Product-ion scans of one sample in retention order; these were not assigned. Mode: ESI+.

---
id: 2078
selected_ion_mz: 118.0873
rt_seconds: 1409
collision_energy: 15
x: [100.931, 101.949]
rel_int: [100.0, 50.0]

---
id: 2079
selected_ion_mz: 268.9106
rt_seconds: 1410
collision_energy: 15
x: [125.892, 127.887, 132.904, 152.063, 160.916, 175.074, 178.906, 180.085, 182.937, 184.864, 192.871, 194.912, 218.885, 234.868]
rel_int: [66.7, 100.0, 97.1, 71.8, 69.2, 71.8, 71.8, 100.0, 87.2, 87.2, 92.3, 79.5, 69.2, 82.0]

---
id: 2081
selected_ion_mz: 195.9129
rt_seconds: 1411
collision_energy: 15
x: [103.938, 109.889, 126.894, 133.910, 139.947, 141.119, 152.115, 158.802, 166.074, 185.117, 189.935]
rel_int: [47.1, 97.1, 41.2, 66.9, 47.1, 46.6, 61.8, 94.1, 100.0, 41.2, 85.3]

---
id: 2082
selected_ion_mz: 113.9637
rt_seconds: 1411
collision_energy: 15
x: [101.006, 105.011]
rel_int: [100.0, 32.0]

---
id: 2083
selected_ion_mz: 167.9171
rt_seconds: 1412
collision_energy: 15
x: [104.960, 122.955, 140.969]
rel_int: [90.5, 95.3, 100.0]

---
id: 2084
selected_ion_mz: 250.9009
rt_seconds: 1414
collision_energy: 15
x: [120.954, 132.904, 147.929, 149.908, 150.915, 167.914, 169.919, 176.898, 187.834, 189.063, 194.906, 198.937, 205.882, 206.821]
rel_int: [42.5, 100.0, 31.5, 30.5, 46.6, 30.2, 60.3, 31.5, 30.0, 64.4, 76.7, 54.8, 38.4, 30.1]

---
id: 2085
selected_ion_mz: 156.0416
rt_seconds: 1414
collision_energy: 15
x: [113.964, 138.962]
rel_int: [88.9, 100.0]

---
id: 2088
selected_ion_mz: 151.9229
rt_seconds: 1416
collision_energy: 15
x: [107.161, 150.002]
rel_int: [63.3, 100.0]

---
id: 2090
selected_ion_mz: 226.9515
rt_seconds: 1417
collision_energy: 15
x: [112.900, 116.910, 132.904, 136.901, 147.925, 149.907, 150.135, 150.905, 151.922, 156.890, 167.916, 167.922, 190.932, 208.942]
rel_int: [10.7, 16.6, 97.9, 14.2, 16.0, 100.0, 13.0, 26.0, 11.1, 23.1, 60.1, 20.4, 24.9, 20.1]

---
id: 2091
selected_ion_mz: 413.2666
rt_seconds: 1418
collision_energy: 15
x: [142.071, 202.928, 204.832, 220.979, 249.799, 268.872, 293.798, 302.845, 317.823, 322.776, 326.802, 342.844, 355.807, 367.009]
rel_int: [100.0, 58.7, 68.3, 57.1, 36.5, 58.7, 69.8, 54.0, 88.9, 39.7, 37.4, 38.1, 61.9, 79.3]

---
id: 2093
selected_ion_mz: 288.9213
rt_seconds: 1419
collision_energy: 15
x: [129.876, 150.914, 184.906, 194.911, 197.892, 209.868, 210.876, 211.873, 212.871, 217.842, 229.871, 230.915, 239.995, 250.262]
rel_int: [64.2, 35.8, 38.8, 97.0, 88.0, 79.5, 49.2, 83.6, 100.0, 85.1, 52.2, 56.7, 46.3, 34.2]

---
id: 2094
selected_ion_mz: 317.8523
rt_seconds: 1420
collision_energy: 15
x: [152.062, 172.867, 172.886, 185.086, 192.843, 199.828, 204.895, 220.878, 226.800, 234.839, 241.883, 257.824, 259.882, 282.879]
rel_int: [66.0, 87.3, 97.9, 57.5, 66.0, 74.5, 59.6, 100.0, 57.5, 63.8, 59.6, 66.0, 87.3, 61.7]

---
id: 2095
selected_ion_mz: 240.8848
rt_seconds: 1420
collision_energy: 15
x: [118.918, 123.961, 132.903, 140.961, 149.902, 149.908, 154.896, 156.080, 157.887, 188.857, 189.868, 197.877, 200.852, 201.047]
rel_int: [43.7, 90.8, 57.0, 57.6, 44.0, 100.0, 42.1, 57.6, 42.1, 90.8, 46.5, 41.8, 42.1, 70.9]

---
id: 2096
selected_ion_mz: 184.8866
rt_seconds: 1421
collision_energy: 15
x: [122.956, 130.064, 132.904, 140.964, 164.973, 168.075]
rel_int: [43.2, 59.5, 67.6, 78.4, 100.0, 40.6]

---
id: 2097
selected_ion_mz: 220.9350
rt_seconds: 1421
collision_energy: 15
x: [109.011, 109.099, 114.890, 130.908, 132.903, 133.912, 140.892, 140.917, 151.923, 162.975, 181.927, 192.870, 207.030, 207.110]
rel_int: [13.3, 16.2, 19.1, 10.8, 19.1, 32.4, 10.4, 13.3, 100.0, 27.8, 15.0, 15.0, 13.3, 12.7]

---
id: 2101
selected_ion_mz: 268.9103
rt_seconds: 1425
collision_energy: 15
x: [113.083, 160.889, 166.935, 171.859, 201.984, 210.883, 211.883, 212.868, 218.882, 222.877, 225.899, 231.230, 238.873, 246.906]
rel_int: [45.0, 64.7, 38.7, 72.6, 47.1, 60.8, 70.6, 54.9, 51.0, 56.9, 80.4, 43.1, 84.3, 100.0]

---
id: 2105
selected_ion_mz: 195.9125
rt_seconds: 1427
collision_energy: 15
x: [107.047, 116.912, 132.904, 138.952, 138.962, 142.834, 148.909, 150.919, 184.112]
rel_int: [49.1, 70.9, 25.5, 100.0, 43.6, 49.1, 38.2, 47.3, 63.6]

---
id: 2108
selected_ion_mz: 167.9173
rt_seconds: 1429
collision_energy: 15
x: [122.971, 128.554, 138.965]
rel_int: [100.0, 19.7, 31.0]

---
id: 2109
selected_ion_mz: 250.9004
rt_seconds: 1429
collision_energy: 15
x: [128.873, 132.907, 146.918, 149.908, 150.019, 150.911, 150.921, 151.923, 151.928, 183.878, 184.932, 193.914, 214.918, 227.078]
rel_int: [29.7, 34.4, 25.0, 31.2, 26.6, 35.9, 100.0, 44.3, 51.0, 19.5, 28.9, 41.4, 32.0, 31.2]

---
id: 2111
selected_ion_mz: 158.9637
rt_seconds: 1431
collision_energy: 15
x: [100.951, 113.427, 118.490]
rel_int: [100.0, 72.4, 62.1]

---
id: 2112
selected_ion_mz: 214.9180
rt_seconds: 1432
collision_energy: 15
x: [116.909, 116.930, 116.933, 132.902, 134.893, 134.901, 136.905, 140.918, 142.893, 148.917, 151.903, 155.862, 164.086]
rel_int: [66.0, 100.0, 39.7, 49.5, 52.8, 59.4, 49.5, 69.3, 62.7, 52.8, 49.5, 66.0, 69.3]

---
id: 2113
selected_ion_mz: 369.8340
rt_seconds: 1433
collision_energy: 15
x: [190.866, 217.871, 224.004, 230.825, 240.035, 248.828, 250.973, 256.859, 267.845, 272.818, 284.848, 291.855, 339.825, 355.843]
rel_int: [60.4, 60.4, 100.0, 49.0, 66.0, 73.6, 60.4, 60.4, 60.4, 50.9, 58.5, 50.9, 50.9, 56.6]

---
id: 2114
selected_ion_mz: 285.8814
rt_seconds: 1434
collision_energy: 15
x: [128.871, 140.962, 192.873, 202.998, 206.089, 206.852, 209.874, 210.872, 210.879, 211.141, 227.881, 227.887, 239.882, 246.894]
rel_int: [10.2, 7.6, 19.1, 7.6, 8.7, 9.7, 100.0, 17.0, 11.1, 8.0, 16.9, 13.6, 8.7, 7.4]

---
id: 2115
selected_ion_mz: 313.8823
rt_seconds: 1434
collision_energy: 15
x: [110.995, 131.862, 188.841, 189.835, 189.847, 189.870, 207.880, 209.877, 225.896, 230.878, 255.868, 260.892, 279.868, 280.835]
rel_int: [48.9, 45.6, 46.7, 40.0, 56.7, 66.7, 42.2, 100.0, 37.8, 64.5, 43.3, 37.8, 44.4, 37.8]

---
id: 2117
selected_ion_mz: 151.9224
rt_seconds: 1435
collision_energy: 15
x: [110.059, 116.929, 118.922, 127.040]
rel_int: [100.0, 49.0, 52.8, 52.8]

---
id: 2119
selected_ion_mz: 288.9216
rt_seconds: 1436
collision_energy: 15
x: [127.863, 128.871, 144.815, 148.061, 149.909, 156.890, 177.061, 209.878, 225.240, 226.852, 229.870, 233.836, 249.827, 255.938]
rel_int: [48.2, 48.2, 41.0, 28.9, 34.9, 47.0, 31.3, 53.0, 50.6, 100.0, 51.8, 33.7, 47.0, 32.5]

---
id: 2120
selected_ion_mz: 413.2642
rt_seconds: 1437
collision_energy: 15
x: [144.930, 170.002, 190.898, 260.785, 262.772, 264.806, 280.857, 284.797, 311.838, 312.822, 314.851, 344.843, 354.282, 359.767]
rel_int: [54.0, 54.0, 74.0, 100.0, 70.0, 60.0, 62.0, 44.0, 80.0, 46.0, 62.0, 46.0, 86.0, 80.0]

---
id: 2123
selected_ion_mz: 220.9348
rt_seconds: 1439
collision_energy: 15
x: [117.061, 130.912, 132.905, 133.900, 133.906, 133.912, 144.928, 149.908, 166.120, 169.934, 182.942, 183.056, 185.879, 189.026]
rel_int: [88.3, 46.7, 76.7, 30.7, 43.8, 65.5, 100.0, 49.9, 38.3, 31.7, 88.3, 41.7, 36.7, 83.3]

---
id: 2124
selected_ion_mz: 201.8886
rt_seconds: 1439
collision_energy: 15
x: [129.911, 132.054, 132.903, 134.896, 144.868, 149.869, 159.084, 167.921, 187.086]
rel_int: [63.0, 67.2, 82.9, 58.8, 96.6, 96.6, 58.8, 79.8, 100.0]

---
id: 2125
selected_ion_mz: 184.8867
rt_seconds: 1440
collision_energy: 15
x: [104.907, 122.958, 132.904, 140.964, 140.968, 149.907, 166.932]
rel_int: [18.4, 33.6, 100.0, 7.6, 41.0, 15.0, 15.0]

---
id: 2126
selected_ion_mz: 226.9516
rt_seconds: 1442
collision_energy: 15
x: [130.078, 132.905, 133.913, 144.931, 151.922, 167.868, 169.873, 173.932, 185.922, 190.936, 192.975, 193.918, 194.911, 212.917]
rel_int: [48.2, 92.9, 76.8, 41.1, 44.7, 46.3, 76.8, 55.4, 44.7, 78.6, 53.6, 35.7, 100.0, 39.3]

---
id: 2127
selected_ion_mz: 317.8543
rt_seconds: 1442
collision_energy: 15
x: [132.901, 161.070, 169.868, 173.862, 173.882, 193.859, 194.870, 210.883, 214.888, 218.889, 219.154, 227.972, 252.134, 286.789]
rel_int: [69.8, 44.2, 62.8, 90.7, 48.8, 44.2, 100.0, 62.8, 53.5, 72.1, 58.2, 48.8, 46.5, 48.8]

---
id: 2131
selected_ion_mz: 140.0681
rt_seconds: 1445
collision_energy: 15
x: [102.066, 103.900, 105.605, 140.065]
rel_int: [73.7, 84.2, 73.7, 100.0]

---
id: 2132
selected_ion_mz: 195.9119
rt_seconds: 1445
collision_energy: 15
x: [103.004, 132.088, 132.907, 138.962, 140.896, 155.087, 156.973, 157.042, 158.970, 167.013]
rel_int: [32.2, 38.2, 100.0, 27.3, 27.3, 70.9, 41.8, 35.7, 32.7, 27.3]

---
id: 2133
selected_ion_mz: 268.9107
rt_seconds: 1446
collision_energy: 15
x: [125.907, 136.059, 140.955, 154.882, 155.864, 167.009, 189.870, 194.871, 194.921, 206.923, 210.879, 213.192, 219.933, 233.854]
rel_int: [18.3, 20.9, 21.8, 27.0, 29.6, 18.3, 31.4, 37.5, 22.7, 25.3, 100.0, 20.9, 27.0, 21.8]

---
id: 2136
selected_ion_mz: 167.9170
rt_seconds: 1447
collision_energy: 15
x: [104.958, 121.930, 128.071, 156.961, 163.908]
rel_int: [56.8, 90.3, 74.2, 58.1, 100.0]

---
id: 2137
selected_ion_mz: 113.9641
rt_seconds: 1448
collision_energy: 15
x: [101.316]
rel_int: [100.0]

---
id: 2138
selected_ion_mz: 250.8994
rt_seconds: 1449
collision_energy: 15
x: [132.905, 133.908, 133.913, 135.908, 149.908, 151.866, 171.856, 184.932, 185.934, 187.119, 200.929, 202.893, 226.162, 241.109]
rel_int: [100.0, 37.4, 28.0, 20.7, 73.6, 25.0, 26.7, 21.9, 20.7, 25.7, 20.0, 42.1, 33.6, 22.9]

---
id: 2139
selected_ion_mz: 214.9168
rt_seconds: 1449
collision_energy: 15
x: [113.929, 118.927, 130.923, 135.906, 136.932, 140.898, 149.904, 150.917, 152.898, 156.892, 158.057, 174.958, 201.047, 202.077]
rel_int: [40.0, 44.0, 25.3, 26.1, 26.7, 26.7, 34.7, 100.0, 28.0, 29.3, 62.6, 26.7, 49.3, 46.7]

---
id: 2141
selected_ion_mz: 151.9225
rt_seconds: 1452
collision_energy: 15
x: [106.041, 111.021, 113.967, 134.943]
rel_int: [66.7, 83.2, 100.0, 47.2]

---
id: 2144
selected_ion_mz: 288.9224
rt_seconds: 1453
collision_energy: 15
x: [121.050, 148.065, 172.859, 186.077, 196.873, 198.928, 210.873, 211.874, 228.888, 228.933, 229.884, 244.908, 246.854, 252.212]
rel_int: [100.0, 55.3, 72.4, 61.7, 44.7, 80.9, 94.5, 66.0, 60.4, 61.7, 83.0, 46.8, 74.5, 63.8]

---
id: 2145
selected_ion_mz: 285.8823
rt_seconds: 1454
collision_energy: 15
x: [174.885, 183.854, 192.868, 192.875, 193.876, 194.872, 197.848, 207.877, 209.873, 210.872, 218.837, 227.888, 230.850, 250.898]
rel_int: [11.1, 6.4, 19.8, 6.5, 7.2, 7.7, 7.2, 12.1, 100.0, 21.5, 7.9, 13.6, 6.9, 26.0]

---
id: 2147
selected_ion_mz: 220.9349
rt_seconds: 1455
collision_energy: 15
x: [105.098, 111.137, 115.970, 132.903, 133.913, 147.819, 151.923, 163.058, 163.831, 168.081, 172.894, 187.914, 204.836, 212.202]
rel_int: [59.3, 44.4, 81.5, 64.8, 79.6, 48.1, 100.0, 72.2, 57.4, 51.9, 42.6, 55.6, 40.7, 57.4]

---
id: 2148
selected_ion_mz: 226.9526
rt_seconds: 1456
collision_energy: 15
x: [107.062, 116.909, 132.906, 138.907, 140.917, 148.911, 149.907, 150.909, 150.915, 156.891, 167.031, 167.877, 167.918, 168.888]
rel_int: [23.7, 14.1, 100.0, 17.3, 18.6, 15.4, 68.6, 40.5, 29.4, 53.7, 14.7, 14.6, 75.6, 30.1]

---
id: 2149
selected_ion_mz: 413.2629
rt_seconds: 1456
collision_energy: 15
x: [189.869, 197.205, 219.894, 229.861, 232.739, 238.063, 265.814, 280.793, 308.757, 327.805, 328.820, 329.819, 332.825, 334.785]
rel_int: [57.4, 88.5, 45.9, 54.1, 78.7, 55.8, 68.8, 54.1, 45.9, 100.0, 54.1, 55.8, 47.8, 45.9]

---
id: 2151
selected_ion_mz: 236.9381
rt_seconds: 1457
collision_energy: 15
x: [104.957, 132.903, 133.904, 133.912, 136.904, 149.929, 150.916, 151.925, 156.889, 165.938, 168.923, 182.914, 189.113, 222.908]
rel_int: [31.5, 87.0, 47.8, 100.0, 34.8, 39.1, 27.2, 95.8, 31.5, 30.4, 26.1, 29.6, 25.0, 70.7]

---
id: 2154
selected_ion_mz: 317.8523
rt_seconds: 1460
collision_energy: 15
x: [141.023, 172.873, 176.067, 180.897, 186.880, 189.871, 193.864, 206.817, 209.873, 233.177, 238.895, 240.848, 240.854, 307.790]
rel_int: [60.9, 63.0, 67.0, 84.8, 100.0, 58.7, 65.2, 78.3, 58.7, 69.6, 71.7, 61.9, 64.1, 63.0]

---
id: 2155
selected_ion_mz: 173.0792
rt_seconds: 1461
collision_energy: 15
x: [112.957, 120.950, 135.053, 138.966]
rel_int: [100.0, 71.4, 75.0, 75.0]

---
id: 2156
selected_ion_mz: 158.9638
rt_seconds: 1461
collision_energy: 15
x: [100.955, 127.051]
rel_int: [82.6, 100.0]

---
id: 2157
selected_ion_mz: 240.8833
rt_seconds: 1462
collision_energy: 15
x: [100.971, 126.027, 134.904, 144.915, 155.856, 156.142, 156.892, 166.929, 167.953, 172.137, 180.918, 206.877, 225.109, 226.925]
rel_int: [100.0, 41.1, 39.3, 58.9, 60.7, 80.4, 67.9, 41.1, 55.4, 42.8, 37.5, 39.1, 51.8, 41.1]

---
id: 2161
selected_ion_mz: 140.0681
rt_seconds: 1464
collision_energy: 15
x: [140.195]
rel_int: [100.0]

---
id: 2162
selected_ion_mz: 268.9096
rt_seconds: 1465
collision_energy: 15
x: [162.080, 165.095, 174.901, 180.922, 189.835, 190.821, 190.887, 195.112, 200.926, 207.889, 210.879, 217.107, 228.888, 228.894]
rel_int: [45.1, 56.9, 51.0, 94.2, 47.1, 64.7, 56.9, 62.8, 53.0, 58.8, 93.3, 51.0, 100.0, 65.5]

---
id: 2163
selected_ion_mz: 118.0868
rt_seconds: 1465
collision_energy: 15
x: [104.979]
rel_int: [100.0]

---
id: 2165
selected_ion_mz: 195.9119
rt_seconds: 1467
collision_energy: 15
x: [120.953, 126.937, 132.891, 136.932, 138.963, 139.053, 139.890, 140.961, 148.925, 149.910, 154.905, 156.959, 156.976, 157.872]
rel_int: [84.0, 48.0, 44.0, 42.0, 30.0, 44.0, 28.0, 60.0, 44.0, 46.0, 42.0, 72.0, 100.0, 28.0]

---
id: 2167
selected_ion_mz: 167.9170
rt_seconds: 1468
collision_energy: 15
x: [122.957, 149.904, 150.034]
rel_int: [100.0, 38.9, 63.9]

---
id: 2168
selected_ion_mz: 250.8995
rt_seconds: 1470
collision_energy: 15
x: [128.909, 132.905, 133.901, 133.905, 138.967, 143.901, 149.907, 150.916, 167.919, 168.927, 172.863, 175.908, 187.834, 245.856]
rel_int: [60.4, 66.1, 37.8, 45.1, 30.8, 71.4, 38.5, 26.4, 37.4, 38.5, 25.3, 100.0, 34.9, 31.9]

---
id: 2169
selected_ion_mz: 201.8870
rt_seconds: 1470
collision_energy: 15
x: [116.052, 128.910, 129.069, 144.872, 144.903, 149.903, 167.919, 169.919, 173.075]
rel_int: [39.5, 42.1, 81.6, 100.0, 52.6, 52.6, 54.6, 65.8, 79.0]

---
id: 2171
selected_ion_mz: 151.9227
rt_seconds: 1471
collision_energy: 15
x: [100.096, 105.747, 116.942, 129.815, 136.021]
rel_int: [71.9, 62.5, 21.9, 53.1, 100.0]

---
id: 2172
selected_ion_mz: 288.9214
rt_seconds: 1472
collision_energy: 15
x: [127.867, 140.909, 149.859, 153.884, 156.910, 184.887, 186.865, 194.858, 208.884, 210.843, 210.873, 211.874, 229.872, 241.835]
rel_int: [45.5, 100.0, 53.0, 37.9, 60.6, 42.4, 37.9, 54.5, 48.5, 69.7, 43.4, 39.4, 97.0, 43.9]

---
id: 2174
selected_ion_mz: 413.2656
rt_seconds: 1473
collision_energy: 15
x: [162.936, 174.901, 204.835, 247.820, 260.770, 262.868, 276.761, 283.825, 289.843, 292.764, 304.757, 307.794, 325.790, 355.803]
rel_int: [47.4, 96.5, 47.4, 45.6, 49.1, 49.1, 56.2, 50.9, 47.4, 45.6, 49.1, 45.6, 57.9, 100.0]

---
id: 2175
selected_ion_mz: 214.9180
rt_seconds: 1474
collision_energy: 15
x: [115.058, 125.896, 125.954, 130.051, 132.906, 133.913, 133.920, 134.916, 140.918, 150.908, 171.037, 180.986, 196.095, 198.089]
rel_int: [56.8, 72.7, 59.1, 36.4, 34.1, 59.1, 47.7, 54.4, 77.3, 100.0, 68.2, 54.5, 36.4, 63.5]

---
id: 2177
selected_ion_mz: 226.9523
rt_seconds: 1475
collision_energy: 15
x: [116.910, 136.991, 148.933, 149.903, 149.907, 150.911, 150.916, 151.904, 153.977, 156.892, 167.914, 168.934, 173.873, 190.934]
rel_int: [18.0, 41.7, 24.3, 19.3, 100.0, 22.2, 43.1, 21.5, 19.4, 19.4, 20.1, 19.4, 47.2, 45.8]

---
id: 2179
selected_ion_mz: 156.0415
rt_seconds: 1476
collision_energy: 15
x: [114.948, 116.214, 132.409, 143.076]
rel_int: [45.4, 100.0, 57.6, 60.6]

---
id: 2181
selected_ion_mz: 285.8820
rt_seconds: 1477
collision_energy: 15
x: [117.957, 128.873, 166.019, 207.871, 209.875, 210.876, 211.869, 211.902, 218.845, 227.883, 229.873, 233.857, 253.753, 253.905]
rel_int: [9.3, 6.0, 5.1, 5.1, 100.0, 7.7, 4.8, 7.7, 4.6, 18.2, 7.8, 5.5, 4.6, 4.9]

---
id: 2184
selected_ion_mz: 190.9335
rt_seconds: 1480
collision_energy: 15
x: [107.051, 122.949, 125.913, 132.901, 132.905, 133.905, 134.893, 146.972, 150.870, 150.913, 152.916, 170.931]
rel_int: [21.0, 79.3, 21.0, 44.6, 100.0, 36.2, 28.0, 25.7, 18.6, 70.0, 19.8, 23.3]

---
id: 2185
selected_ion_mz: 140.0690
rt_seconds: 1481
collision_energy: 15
x: [137.876, 137.973, 138.319]
rel_int: [100.0, 46.7, 60.0]

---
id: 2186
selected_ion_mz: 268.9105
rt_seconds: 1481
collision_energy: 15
x: [136.097, 140.913, 169.040, 170.872, 194.871, 198.927, 203.942, 205.866, 209.868, 210.879, 217.882, 248.826, 251.865, 252.837]
rel_int: [50.0, 68.8, 60.4, 58.3, 64.6, 43.7, 41.7, 56.0, 54.2, 100.0, 97.9, 41.7, 58.3, 58.3]

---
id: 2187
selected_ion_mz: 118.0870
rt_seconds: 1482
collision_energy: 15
x: [118.086, 118.160]
rel_int: [79.0, 100.0]

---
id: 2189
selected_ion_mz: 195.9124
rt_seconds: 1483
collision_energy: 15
x: [118.920, 120.953, 132.908, 133.910, 135.046, 136.899, 138.951, 139.858, 139.950, 140.899, 146.923, 155.060, 166.928, 168.153]
rel_int: [66.7, 70.0, 53.3, 86.1, 55.8, 59.0, 53.3, 50.0, 50.0, 53.3, 100.0, 60.0, 80.0, 70.0]

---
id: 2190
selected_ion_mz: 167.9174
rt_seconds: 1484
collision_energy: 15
x: [104.946, 116.934, 122.957, 132.909]
rel_int: [48.3, 72.4, 48.3, 100.0]

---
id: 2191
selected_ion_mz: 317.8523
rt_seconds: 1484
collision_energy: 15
x: [138.915, 143.074, 151.957, 159.106, 173.079, 187.850, 210.917, 214.824, 236.862, 239.834, 256.846, 260.837, 261.123, 277.827]
rel_int: [48.9, 46.8, 66.0, 68.1, 57.5, 48.9, 74.5, 100.0, 55.3, 61.7, 53.2, 51.1, 48.9, 85.1]

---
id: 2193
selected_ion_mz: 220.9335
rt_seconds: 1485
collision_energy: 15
x: [130.070, 132.904, 132.954, 133.912, 135.081, 141.920, 150.913, 151.922, 152.086, 152.915, 164.933, 178.909, 188.860, 205.061]
rel_int: [15.8, 100.0, 10.7, 61.6, 10.7, 10.7, 24.3, 17.5, 11.7, 13.0, 13.0, 34.5, 13.6, 12.4]

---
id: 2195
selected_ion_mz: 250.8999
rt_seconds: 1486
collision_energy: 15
x: [133.912, 134.901, 138.918, 144.870, 149.910, 150.914, 151.921, 151.927, 167.915, 167.922, 189.208, 193.099, 210.959, 233.120]
rel_int: [36.0, 48.7, 35.1, 38.7, 100.0, 45.9, 39.4, 23.6, 34.0, 32.0, 34.2, 31.5, 25.2, 25.2]

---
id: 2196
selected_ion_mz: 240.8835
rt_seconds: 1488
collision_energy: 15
x: [131.068, 132.905, 134.907, 140.961, 156.052, 167.914, 172.863, 178.903, 185.908, 204.885, 207.872, 224.058, 226.081, 230.104]
rel_int: [27.8, 58.3, 27.8, 56.9, 29.2, 100.0, 97.2, 33.3, 22.2, 26.4, 38.9, 26.4, 23.6, 48.6]

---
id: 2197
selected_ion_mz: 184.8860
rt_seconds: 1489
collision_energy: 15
x: [106.959, 116.929, 122.002, 132.905, 140.968, 144.071, 156.962]
rel_int: [63.1, 100.0, 94.7, 42.1, 39.5, 68.4, 42.1]

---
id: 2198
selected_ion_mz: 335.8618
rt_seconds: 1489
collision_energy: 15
x: [171.861, 188.839, 189.853, 189.867, 190.884, 203.836, 235.841, 236.180, 243.861, 246.072, 249.837, 253.140, 256.300, 292.906]
rel_int: [88.2, 48.5, 51.5, 58.8, 38.2, 52.9, 100.0, 35.3, 55.9, 42.7, 48.5, 41.2, 45.6, 38.2]

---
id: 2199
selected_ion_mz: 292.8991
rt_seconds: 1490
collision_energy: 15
x: [116.936, 117.934, 135.160, 162.860, 167.865, 191.885, 200.892, 207.889, 208.907, 209.873, 209.880, 219.860, 245.089, 252.936]
rel_int: [60.9, 90.0, 65.0, 75.0, 69.8, 87.5, 60.0, 80.0, 77.5, 78.5, 88.6, 77.5, 100.0, 65.0]

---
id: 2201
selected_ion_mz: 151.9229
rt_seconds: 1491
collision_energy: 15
x: [104.958, 117.348, 122.561, 134.941]
rel_int: [52.0, 100.0, 77.9, 55.2]

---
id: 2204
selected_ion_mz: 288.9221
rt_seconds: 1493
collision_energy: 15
x: [112.900, 119.034, 155.861, 172.860, 172.866, 189.871, 194.873, 202.895, 210.876, 210.895, 214.880, 218.873, 229.872, 258.759]
rel_int: [22.2, 23.1, 26.5, 23.4, 22.9, 26.5, 70.1, 34.2, 100.0, 31.6, 29.1, 24.0, 53.4, 24.0]

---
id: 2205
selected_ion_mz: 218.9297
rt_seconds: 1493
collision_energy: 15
x: [130.899, 132.902, 138.907, 150.918, 158.921, 159.020, 162.979, 172.089, 175.026, 178.906, 192.880, 194.799, 201.045, 206.087]
rel_int: [38.3, 39.5, 28.4, 100.0, 30.7, 23.5, 22.2, 22.2, 22.2, 48.1, 23.5, 23.5, 27.1, 59.3]

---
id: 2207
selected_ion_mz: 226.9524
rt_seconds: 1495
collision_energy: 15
x: [128.912, 132.902, 133.075, 144.910, 149.909, 150.827, 150.916, 156.891, 167.915, 190.933, 190.952, 197.120, 208.942, 209.071]
rel_int: [8.4, 20.5, 12.1, 9.8, 100.0, 10.7, 23.6, 59.2, 61.0, 11.6, 14.9, 10.2, 18.2, 12.1]

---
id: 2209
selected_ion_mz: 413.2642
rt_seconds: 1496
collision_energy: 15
x: [109.962, 203.834, 228.847, 260.778, 264.762, 265.810, 276.759, 302.848, 306.813, 311.838, 322.078, 339.833, 354.762, 413.266]
rel_int: [45.5, 63.1, 49.9, 100.0, 64.6, 42.6, 42.6, 54.3, 45.5, 88.1, 55.8, 51.4, 49.9, 51.4]

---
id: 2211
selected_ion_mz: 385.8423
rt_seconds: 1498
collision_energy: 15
x: [186.856, 212.862, 219.934, 248.885, 252.904, 264.802, 265.812, 267.852, 270.816, 282.812, 299.751, 324.070, 324.812, 341.829]
rel_int: [28.3, 100.0, 41.3, 33.7, 30.4, 53.3, 46.7, 50.0, 32.6, 39.1, 40.2, 29.3, 38.0, 29.3]

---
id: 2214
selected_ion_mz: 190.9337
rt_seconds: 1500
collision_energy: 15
x: [120.927, 130.908, 132.078, 132.904, 133.910, 135.046, 136.051, 150.914, 151.916, 152.910, 172.864, 173.934, 174.857]
rel_int: [9.4, 33.8, 10.0, 100.0, 15.6, 68.8, 9.4, 22.5, 14.4, 9.4, 12.5, 13.8, 13.8]

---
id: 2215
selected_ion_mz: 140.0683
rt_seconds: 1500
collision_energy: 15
x: [118.156, 131.475]
rel_int: [100.0, 53.9]

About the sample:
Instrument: Waters SYNAPT G2-S
